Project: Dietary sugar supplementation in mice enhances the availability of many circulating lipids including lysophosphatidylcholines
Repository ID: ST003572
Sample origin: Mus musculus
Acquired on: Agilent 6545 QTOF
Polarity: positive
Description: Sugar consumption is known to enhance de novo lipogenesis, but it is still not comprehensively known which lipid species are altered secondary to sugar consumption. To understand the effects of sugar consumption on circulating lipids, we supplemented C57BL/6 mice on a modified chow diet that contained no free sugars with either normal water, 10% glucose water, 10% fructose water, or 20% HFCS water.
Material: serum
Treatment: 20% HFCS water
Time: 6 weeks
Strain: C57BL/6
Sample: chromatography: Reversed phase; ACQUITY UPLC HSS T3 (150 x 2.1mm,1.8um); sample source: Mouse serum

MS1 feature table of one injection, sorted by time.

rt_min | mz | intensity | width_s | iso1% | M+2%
18.24 | 785.6 | 3.7e2 | 7 | - | -
18.25 | 822.5 | 1.4e3 | 7 | 50 | -
18.25 | 865.7 | 4.4e2 | 5 | - | -
18.25 | 890.5 | 3.2e2 | 4 | - | -
18.25 | 429.4 | 4.6e2 | 22 | - | -
18.25 | 585.5 | 4.0e2 | 3 | - | -
18.25 | 919.6 | 3.1e2 | 8 | - | -
18.27 | 822.6 | 4.7e2 | 13 | 57 | -
18.27 | 792.6 | 4.0e2 | 9 | - | -
18.27 | 759.6 | 3.3e2 | 7 | - | -
18.27 | 832.6 | 3.2e2 | 4 | - | -
18.28 | 639.5 | 8.6e2 | 6 | - | -
18.29 | 800.6 | 2.0e3 | 9 | 54 | -
18.29 | 220.9 | 6.3e2 | 27 | - | -
18.30 | 634.5 | 5.5e2 | 3 | - | -
18.30 | 686.6 | 4.9e2 | 6 | - | -
18.30 | 640.5 | 3.8e2 | 6 | - | -
18.30 | 655.5 | 3.1e2 | 2 | - | -
18.31 | 636.6 | 3.5e2 | 4 | - | -
18.31 | 227.0 | 3.5e2 | 7 | - | -
18.31 | 822.6 | 3.2e2 | 5 | - | -
18.32 | 797.6 | 6.6e2 | 13 | - | -
18.33 | 838.6 | 9.8e2 | 11 | 59 | -
18.34 | 788.6 | 5.1e2 | 2 | - | -
18.34 | 581.6 | 4.1e2 | 4 | - | -
18.35 | 702.5 | 4.3e2 | 5 | - | -
18.35 | 595.6 | 3.8e2 | 3 | - | -
18.35 | 796.6 | 8.6e2 | 3 | 50 | -
18.36 | 716.4 | 4.3e2 | 30 | - | -
18.37 | 538.5 | 1.6e3 | 9 | 20 | -
18.37 | 775.5 | 1.1e3 | 6 | - | -
18.37 | 575.5 | 3.7e2 | 7 | - | -
18.38 | 796.5 | 1.0e3 | 6 | - | -
18.38 | 581.6 | 5.4e2 | 3 | - | -
18.39 | 413.4 | 6.0e2 | 4 | - | -
18.39 | 864.5 | 4.1e2 | 9 | - | -
18.39 | 759.6 | 4.6e2 | 5 | - | -
18.39 | 807.6 | 3.7e2 | 2 | - | -
18.39 | 159.0 | 3.6e2 | 21 | - | -
18.40 | 785.7 | 6.1e2 | 7 | 68 | -
18.40 | 761.6 | 4.7e2 | 10 | - | -
18.42 | 785.6 | 3.8e2 | 9 | - | -
18.44 | 763.6 | 8.6e2 | 12 | - | -
18.44 | 484.4 | 3.6e2 | 12 | - | -
18.44 | 264.9 | 3.3e2 | 15 | - | -
18.46 | 704.5 | 4.5e2 | 31 | - | -
18.46 | 227.0 | 4.3e2 | 4 | - | -
18.47 | 762.6 | 1.8e3 | 12 | - | -
18.48 | 663.5 | 6.5e2 | 6 | - | -
18.49 | 686.6 | 3.8e2 | 7 | - | -
18.51 | 833.6 | 6.6e2 | 3 | - | -
18.51 | 778.6 | 5.2e2 | 4 | - | -
18.51 | 946.6 | 4.7e2 | 13 | - | -
18.51 | 794.6 | 3.7e2 | 7 | - | -
18.52 | 848.5 | 4.8e2 | 10 | - | -
18.53 | 772.6 | 6.0e2 | 13 | 55 | -
18.54 | 514.4 | 1.9e3 | 5 | 46 | -
18.54 | 895.6 | 1.6e3 | 11 | 56 | -
18.54 | 775.9 | 7.3e2 | 9 | - | -
18.54 | 869.6 | 4.6e2 | 11 | - | -
18.54 | 870.6 | 4.5e2 | 8 | - | -
18.54 | 570.5 | 4.3e2 | 6 | - | -
18.54 | 1008.5 | 4.0e2 | 10 | - | -
18.54 | 1506.9 | 1.3e3 | 6 | - | -
18.54 | 811.1 | 1.1e3 | 6 | - | -
18.54 | 776.4 | 5.5e2 | 9 | - | -
18.54 | 660.5 | 4.6e2 | 131 | - | -
18.54 | 440.4 | 4.5e2 | 8 | - | -
18.54 | 936.6 | 3.5e2 | 10 | - | -
18.54 | 783.6 | 3.2e2 | 4 | - | -
18.55 | 529.5 | 2.1e3 | 6 | 51 | -
18.55 | 826.6 | 1.4e3 | 8 | 56 | 23
18.55 | 800.6 | 4.5e2 | 3 | - | -
18.55 | 1158.8 | 4.0e2 | 5 | 67 | -
18.56 | 833.7 | 1.7e3 | 5 | 56 | -
18.56 | 776.6 | 1.3e3 | 7 | 58 | -
18.56 | 1484.9 | 1.2e3 | 6 | 86 | -
18.56 | 569.5 | 7.2e2 | 6 | - | -
18.56 | 986.6 | 4.1e2 | 11 | - | -
18.56 | 809.6 | 3.9e2 | 9 | - | -
18.56 | 1159.3 | 3.5e2 | 4 | - | -
18.57 | 1507.9 | 1.2e3 | 6 | 58 | -
18.57 | 780.6 | 7.4e2 | 8 | - | -
18.57 | 1169.7 | 4.9e2 | 5 | - | -
18.57 | 369.4 | 3.6e2 | 5 | - | -
18.57 | 846.7 | 3.6e2 | 4 | - | -
18.57 | 776.9 | 3.5e2 | 7 | - | -
18.58 | 1486.9 | 5.2e2 | 6 | - | -
18.58 | 1170.2 | 5.0e2 | 6 | - | -
18.58 | 705.5 | 5.0e2 | 6 | - | -
18.58 | 785.6 | 4.3e2 | 3 | - | -
18.59 | 868.6 | 8.4e2 | 11 | - | -
18.59 | 283.3 | 8.1e2 | 67 | - | -
18.59 | 758.6 | 4.3e2 | 5 | - | -
18.59 | 778.7 | 4.0e2 | 5 | - | -
18.59 | 791.6 | 1.6e3 | 9 | 25 | -
18.59 | 684.6 | 1.3e3 | 5 | 46 | -
18.59 | 728.6 | 6.8e2 | 7 | 61 | -
18.59 | 798.5 | 4.7e2 | 8 | - | -
18.60 | 785.7 | 5.7e2 | 5 | - | -
18.60 | 838.6 | 4.1e2 | 10 | - | -
18.60 | 826.6 | 3.2e2 | 7 | - | -
18.61 | 484.4 | 3.8e2 | 18 | - | -
18.62 | 781.6 | 3.7e2 | 4 | - | -
18.64 | 375.4 | 4.6e2 | 5 | - | -
18.64 | 501.4 | 3.2e2 | 2 | - | -
18.64 | 836.6 | 8.9e2 | 17 | - | -
18.67 | 374.4 | 1.4e3 | 6 | - | -
18.69 | 563.5 | 3.5e2 | 4 | - | -
18.71 | 429.4 | 5.9e2 | 13 | - | -
18.73 | 779.6 | 9.0e2 | 1 | - | -
18.74 | 730.6 | 8.7e2 | 6 | 54 | -
18.74 | 580.4 | 6.7e2 | 5 | - | -
18.74 | 892.5 | 3.1e2 | 7 | - | -
18.75 | 785.6 | 4.5e2 | 2 | - | -
18.76 | 616.5 | 4.6e2 | 48 | - | -
18.76 | 748.5 | 3.3e2 | 14 | - | -
18.77 | 753.6 | 1.8e3 | 2 | - | -
18.77 | 159.0 | 3.4e2 | 8 | - | -
18.78 | 792.6 | 4.3e2 | 2 | - | -
18.78 | 369.4 | 3.3e2 | 4 | - | -
18.79 | 756.6 | 2.0e3 | 6 | 50 | 16
18.79 | 782.7 | 1.0e3 | 6 | 58 | -
18.79 | 754.5 | 9.0e2 | 8 | - | -
18.79 | 782.6 | 3.6e2 | 8 | - | -
18.80 | 794.6 | 6.7e2 | 10 | - | -
18.80 | 688.4 | 6.2e2 | 8 | - | -
18.80 | 1441.1 | 5.8e2 | 4 | 101 | -
18.80 | 227.0 | 4.7e2 | 9 | - | -
18.81 | 702.4 | 1.9e3 | 10 | - | -
18.83 | 944.7 | 5.2e2 | 6 | 65 | -
18.83 | 721.5 | 2.0e3 | 9 | 72 | 26
18.83 | 607.4 | 9.5e2 | 5 | 45 | -
18.83 | 743.4 | 3.8e2 | 6 | - | -
18.83 | 821.4 | 3.7e2 | 5 | - | -
18.84 | 792.6 | 2.1e3 | 5 | 48 | -
18.84 | 1325.9 | 1.1e3 | 4 | 81 | -
18.84 | 520.5 | 3.6e2 | 5 | - | -
18.85 | 1363.9 | 1.6e3 | 6 | 111 | -
18.85 | 753.4 | 1.2e3 | 6 | - | -
18.86 | 760.5 | 4.9e2 | 104 | - | -
18.87 | 770.4 | 5.8e2 | 6 | - | -
18.88 | 159.0 | 3.2e2 | 7 | - | -
18.89 | 703.4 | 7.3e2 | 10 | - | -
18.89 | 532.5 | 3.8e2 | 4 | - | -
18.93 | 665.5 | 1.0e3 | 5 | 51 | -
18.93 | 660.6 | 8.1e2 | 4 | - | -
18.93 | 588.5 | 1.3e3 | 5 | 45 | -
18.93 | 808.7 | 6.5e2 | 3 | - | -
18.95 | 830.6 | 2.1e3 | 6 | 57 | 22
18.95 | 566.6 | 6.6e2 | 6 | 53 | -
18.95 | 548.5 | 4.4e2 | 4 | - | -
18.95 | 653.7 | 3.6e2 | 3 | - | -
18.95 | 716.4 | 3.2e2 | 8 | - | -
18.96 | 528.4 | 4.7e2 | 84 | - | -
18.96 | 559.4 | 4.0e2 | 3 | - | -
18.96 | 610.2 | 3.9e2 | 4 | - | -
18.97 | 589.5 | 5.7e2 | 3 | - | -
18.97 | 809.7 | 4.3e2 | 6 | - | -
18.97 | 799.7 | 4.1e2 | 7 | 72 | -
18.98 | 242.9 | 5.6e2 | 17 | - | -
18.98 | 227.0 | 5.4e2 | 50 | - | -
18.99 | 805.6 | 3.8e2 | 5 | - | -
19.02 | 631.5 | 5.6e2 | 9 | 49 | -
19.04 | 610.5 | 1.1e3 | 10 | 56 | -
19.04 | 220.9 | 4.6e2 | 67 | - | -
19.05 | 844.7 | 5.5e2 | 5 | - | -
19.07 | 866.7 | 1.0e3 | 7 | 55 | -
19.07 | 892.5 | 4.1e2 | 19 | - | -
19.07 | 936.6 | 3.2e2 | 10 | - | -
19.08 | 830.6 | 3.4e2 | 3 | - | -
19.09 | 840.7 | 5.0e2 | 5 | - | -
19.09 | 848.5 | 4.7e2 | 29 | - | -
19.10 | 159.0 | 3.6e2 | 10 | - | -
19.11 | 675.6 | 5.2e2 | 5 | - | -
19.12 | 852.6 | 4.7e2 | 5 | - | -
19.12 | 659.5 | 4.2e2 | 7 | - | -
19.12 | 779.8 | 1.4e3 | 3 | 52 | -
19.12 | 788.6 | 9.6e2 | 5 | - | -
19.12 | 793.8 | 6.1e2 | 6 | 74 | -
19.13 | 826.6 | 1.8e3 | 7 | 52 | -
19.13 | 674.6 | 1.3e3 | 5 | - | -
19.14 | 657.5 | 1.6e3 | 6 | 41 | -
19.14 | 177.0 | 3.6e2 | 4 | - | -
19.14 | 767.6 | 3.2e2 | 5 | - | -
19.15 | 848.5 | 9.0e2 | 6 | 50 | -
19.15 | 369.4 | 6.2e2 | 15 | - | -
19.15 | 337.3 | 5.0e2 | 6 | - | -
19.16 | 339.3 | 4.1e2 | 4 | - | -
19.17 | 848.6 | 7.4e2 | 1 | - | -
19.19 | 704.5 | 3.8e2 | 22 | - | -
19.26 | 779.8 | 1.7e3 | 3 | - | -
19.27 | 429.4 | 3.2e2 | 5 | - | -
19.28 | 674.6 | 1.7e3 | 6 | 59 | -
19.28 | 796.7 | 3.9e2 | 4 | - | -
19.29 | 793.8 | 9.4e2 | 4 | 56 | -
19.29 | 850.7 | 9.2e2 | 6 | - | -
19.29 | 564.4 | 7.3e2 | 5 | 50 | -
19.29 | 829.6 | 6.0e2 | 7 | - | -
19.29 | 730.6 | 3.8e2 | 3 | - | -
